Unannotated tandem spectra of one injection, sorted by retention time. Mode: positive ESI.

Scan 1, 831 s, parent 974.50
```
366.132 | 661
657.233 | 710
951.780 | 999
951.977 | 508
953.260 | 533
953.319 | 468
954.717 | 597
957.097 | 661
958.155 | 642
962.838 | 492
965.315 | 727
968.655 | 558
969.593 | 472
970.040 | 449
970.582 | 624
972.149 | 474
972.889 | 518
974.503 | 838
```

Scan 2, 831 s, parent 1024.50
```
204.087 | 583
366.140 | 999
657.231 | 806
966.156 | 554
1001.528 | 656
1004.995 | 613
1006.988 | 540
1007.546 | 680
1008.073 | 499
1008.350 | 631
1009.562 | 682
1011.582 | 569
1015.584 | 614
1019.144 | 885
1019.247 | 498
1019.630 | 504
1021.627 | 500
1022.464 | 616
```

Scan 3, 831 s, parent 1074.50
```
204.087 | 544
366.139 | 834
657.242 | 487
1047.262 | 691
1051.194 | 793
1051.435 | 458
1052.571 | 693
1053.198 | 999
1053.565 | 592
1054.474 | 460
1062.094 | 666
1062.493 | 870
1065.019 | 461
1066.577 | 513
1066.948 | 463
1067.231 | 489
1068.652 | 462
1070.551 | 565
```

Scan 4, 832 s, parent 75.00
```
51.025 | 47
53.002 | 107
53.036 | 82
56.051 | 39
58.029 | 96
58.064 | 25
58.873 | 62
59.049 | 999
60.050 | 109
60.079 | 154
61.037 | 244
65.038 | 81
67.055 | 32
68.048 | 22
69.042 | 199
70.066 | 67
72.040 | 22
72.079 | 22
```

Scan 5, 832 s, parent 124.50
```
58.064 | 440
59.049 | 179
59.072 | 88
65.038 | 166
67.053 | 72
72.079 | 118
73.064 | 126
77.039 | 84
78.036 | 55
80.051 | 56
97.064 | 65
103.052 | 52
106.064 | 68
114.089 | 63
118.087 | 999
119.088 | 61
121.029 | 186
122.093 | 106
```

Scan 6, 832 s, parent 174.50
```
57.069 | 70
67.054 | 103
73.063 | 93
84.959 | 77
89.059 | 79
91.055 | 89
105.071 | 91
117.057 | 111
135.042 | 163
149.022 | 250
155.098 | 75
156.072 | 70
158.093 | 99
158.153 | 999
159.081 | 94
162.112 | 98
163.034 | 80
172.100 | 73
```

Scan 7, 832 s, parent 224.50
```
55.053 | 417
67.054 | 360
81.069 | 449
91.053 | 262
93.068 | 328
95.084 | 691
109.100 | 391
119.086 | 304
133.100 | 312
149.024 | 999
159.066 | 362
165.053 | 331
175.148 | 962
177.055 | 264
193.160 | 585
205.160 | 787
211.168 | 430
220.183 | 527
```

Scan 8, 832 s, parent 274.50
```
57.070 | 32
121.029 | 34
149.024 | 999
150.029 | 123
173.054 | 23
187.150 | 29
201.047 | 236
202.050 | 26
205.085 | 49
233.156 | 24
250.181 | 37
251.189 | 26
256.302 | 42
266.153 | 86
267.159 | 26
269.210 | 22
270.283 | 42
271.193 | 27
```

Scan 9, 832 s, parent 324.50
```
112.896 | 588
114.893 | 318
173.136 | 295
240.231 | 765
241.241 | 251
271.205 | 431
279.102 | 302
283.178 | 420
291.189 | 253
295.226 | 429
307.246 | 272
313.214 | 309
317.113 | 521
317.222 | 999
318.277 | 456
319.132 | 388
320.295 | 648
321.139 | 614
```

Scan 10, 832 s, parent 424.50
```
105.068 | 463
112.893 | 148
121.064 | 421
147.064 | 165
207.091 | 622
267.123 | 190
319.243 | 126
337.251 | 213
353.247 | 238
387.181 | 999
388.183 | 125
409.162 | 717
410.171 | 152
412.283 | 761
413.288 | 182
414.299 | 128
415.159 | 131
419.214 | 135
```

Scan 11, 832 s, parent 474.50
```
147.066 | 399
221.087 | 442
341.021 | 826
342.022 | 303
369.125 | 357
412.289 | 492
429.095 | 579
431.093 | 333
445.118 | 944
446.124 | 412
447.121 | 312
452.274 | 341
457.183 | 294
461.220 | 310
467.201 | 694
469.210 | 333
470.291 | 999
471.286 | 471
```

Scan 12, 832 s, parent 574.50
```
112.896 | 407
147.076 | 287
357.277 | 894
358.282 | 275
412.143 | 278
552.332 | 385
552.367 | 341
553.369 | 408
555.202 | 429
555.312 | 538
560.354 | 258
562.345 | 431
564.272 | 389
564.360 | 260
565.318 | 261
566.314 | 344
569.284 | 999
571.237 | 260
```

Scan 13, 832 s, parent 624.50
```
221.081 | 152
266.998 | 85
281.052 | 88
299.143 | 112
355.066 | 440
356.071 | 200
357.066 | 165
415.034 | 79
607.291 | 82
608.276 | 73
610.178 | 999
611.182 | 601
612.171 | 423
612.357 | 105
613.176 | 197
614.171 | 86
617.291 | 108
619.383 | 86
```

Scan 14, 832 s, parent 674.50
```
221.082 | 471
341.005 | 459
342.017 | 413
355.069 | 404
409.159 | 553
429.087 | 976
653.201 | 609
656.361 | 593
657.246 | 462
657.366 | 614
658.338 | 525
659.301 | 486
663.320 | 573
667.506 | 396
669.380 | 532
671.209 | 999
672.208 | 467
672.364 | 397
```

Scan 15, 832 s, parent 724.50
```
184.075 | 664
425.138 | 575
426.130 | 257
640.437 | 265
701.381 | 369
702.085 | 333
702.226 | 239
703.181 | 294
703.336 | 626
703.580 | 999
704.565 | 498
704.606 | 259
705.135 | 517
711.365 | 334
715.335 | 259
718.401 | 224
721.355 | 880
722.361 | 318
```

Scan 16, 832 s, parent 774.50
```
184.075 | 413
260.758 | 368
336.694 | 321
409.157 | 293
445.256 | 320
753.438 | 999
754.248 | 374
758.237 | 987
759.221 | 881
760.235 | 841
760.454 | 567
760.602 | 542
761.242 | 399
765.366 | 927
766.369 | 444
768.431 | 317
770.488 | 336
772.444 | 740
```

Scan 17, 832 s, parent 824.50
```
425.129 | 498
800.427 | 193
801.434 | 256
803.284 | 426
803.435 | 309
804.312 | 324
805.398 | 349
806.464 | 282
809.383 | 999
810.337 | 311
810.430 | 401
810.942 | 273
812.420 | 206
814.459 | 285
816.420 | 285
818.444 | 274
818.552 | 207
821.031 | 326
```

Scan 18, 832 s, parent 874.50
```
678.382 | 713
732.368 | 368
768.384 | 377
809.441 | 369
853.423 | 999
854.383 | 561
855.423 | 379
856.174 | 358
857.418 | 403
858.677 | 358
858.991 | 541
859.452 | 398
862.382 | 522
863.412 | 399
863.975 | 462
865.401 | 723
868.405 | 360
871.305 | 521
```

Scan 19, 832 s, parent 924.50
```
692.376 | 664
694.378 | 786
708.334 | 606
710.336 | 729
736.344 | 619
901.451 | 684
902.418 | 684
904.456 | 859
906.610 | 999
910.991 | 688
911.552 | 728
911.843 | 619
912.096 | 554
912.299 | 692
913.307 | 895
918.576 | 625
920.589 | 765
922.549 | 765
```

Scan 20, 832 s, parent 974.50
```
657.245 | 999
692.369 | 650
694.379 | 564
801.922 | 466
952.448 | 813
956.421 | 464
957.945 | 666
961.158 | 715
961.519 | 487
962.313 | 564
963.287 | 767
965.585 | 768
967.178 | 717
969.500 | 490
970.049 | 821
971.659 | 719
971.819 | 616
972.133 | 955
```

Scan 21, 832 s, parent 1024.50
```
204.089 | 413
366.132 | 468
528.195 | 428
972.098 | 460
1002.170 | 444
1002.385 | 508
1005.137 | 549
1005.194 | 509
1005.559 | 588
1006.554 | 629
1006.816 | 528
1008.076 | 490
1009.919 | 527
1012.209 | 999
1012.470 | 469
1020.441 | 450
1021.303 | 612
1022.297 | 490
```

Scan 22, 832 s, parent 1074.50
```
204.084 | 532
274.092 | 523
366.137 | 999
657.231 | 892
1031.461 | 529
1051.510 | 508
1053.027 | 713
1055.390 | 841
1056.060 | 764
1057.291 | 510
1063.636 | 566
1063.939 | 541
1064.303 | 921
1064.536 | 594
1066.622 | 566
1068.077 | 513
1072.031 | 517
1072.216 | 520
```

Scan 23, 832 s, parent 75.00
```
50.015 | 15
51.022 | 34
53.001 | 71
53.039 | 20
55.054 | 10
58.064 | 146
59.050 | 999
60.052 | 97
60.081 | 38
61.026 | 146
61.039 | 130
64.001 | 22
69.046 | 150
70.065 | 69
72.044 | 35
72.078 | 71
72.997 | 12
```

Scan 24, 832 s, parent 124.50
```
57.065 | 59
58.065 | 825
59.049 | 225
59.072 | 199
65.037 | 197
66.039 | 91
72.081 | 89
73.065 | 188
77.037 | 105
91.050 | 66
100.074 | 66
107.069 | 72
114.092 | 120
116.069 | 58
118.087 | 999
119.089 | 110
121.029 | 115
122.099 | 81
```

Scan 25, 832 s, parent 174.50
```
57.072 | 92
102.092 | 75
105.070 | 89
107.048 | 112
121.029 | 70
133.069 | 79
135.044 | 120
149.022 | 199
158.098 | 84
158.155 | 999
159.158 | 107
162.113 | 104
163.037 | 111
163.129 | 71
164.145 | 94
169.125 | 75
170.095 | 75
171.115 | 76
```

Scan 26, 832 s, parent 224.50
```
55.053 | 268
67.054 | 405
69.068 | 269
81.068 | 394
91.053 | 286
95.083 | 519
109.100 | 286
149.022 | 999
159.066 | 301
165.052 | 341
175.147 | 869
177.052 | 293
193.155 | 361
205.156 | 654
206.158 | 237
211.166 | 273
220.179 | 268
222.114 | 252
```

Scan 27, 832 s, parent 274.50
```
57.070 | 33
112.897 | 20
121.029 | 37
149.024 | 999
150.027 | 92
173.054 | 22
200.159 | 22
201.047 | 197
202.049 | 25
205.086 | 86
229.212 | 19
237.136 | 18
250.179 | 21
251.187 | 24
256.299 | 64
266.151 | 101
267.153 | 22
270.277 | 23
```

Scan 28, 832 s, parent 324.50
```
91.053 | 317
95.085 | 226
98.986 | 251
111.118 | 274
112.895 | 999
114.892 | 434
135.117 | 261
173.133 | 244
197.924 | 214
201.044 | 235
240.227 | 577
311.212 | 245
315.207 | 223
316.239 | 258
317.219 | 272
318.212 | 294
319.132 | 235
321.149 | 238
```

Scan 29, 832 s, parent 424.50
```
105.071 | 396
121.065 | 431
185.121 | 219
207.092 | 734
267.124 | 191
337.257 | 382
353.247 | 267
355.264 | 172
371.256 | 186
387.181 | 969
388.184 | 206
401.235 | 194
409.163 | 885
410.171 | 181
412.285 | 999
413.286 | 293
417.213 | 164
419.199 | 172
```

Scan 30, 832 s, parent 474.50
```
147.069 | 237
281.053 | 208
341.018 | 600
342.020 | 178
412.287 | 498
413.288 | 199
429.092 | 423
430.088 | 181
430.294 | 211
445.123 | 300
452.283 | 253
455.212 | 344
464.269 | 187
464.321 | 197
465.334 | 247
467.197 | 383
470.289 | 999
471.295 | 281
```

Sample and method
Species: Homo sapiens
Acquired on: TripleTOF 5600+
Material: serum
Clinical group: NASH without carcinoma
Method: SWATH positive mode
Title: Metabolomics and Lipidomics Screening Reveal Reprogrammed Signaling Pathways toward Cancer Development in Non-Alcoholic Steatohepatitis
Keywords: NASH, HCC, Cancer, Metabolomics
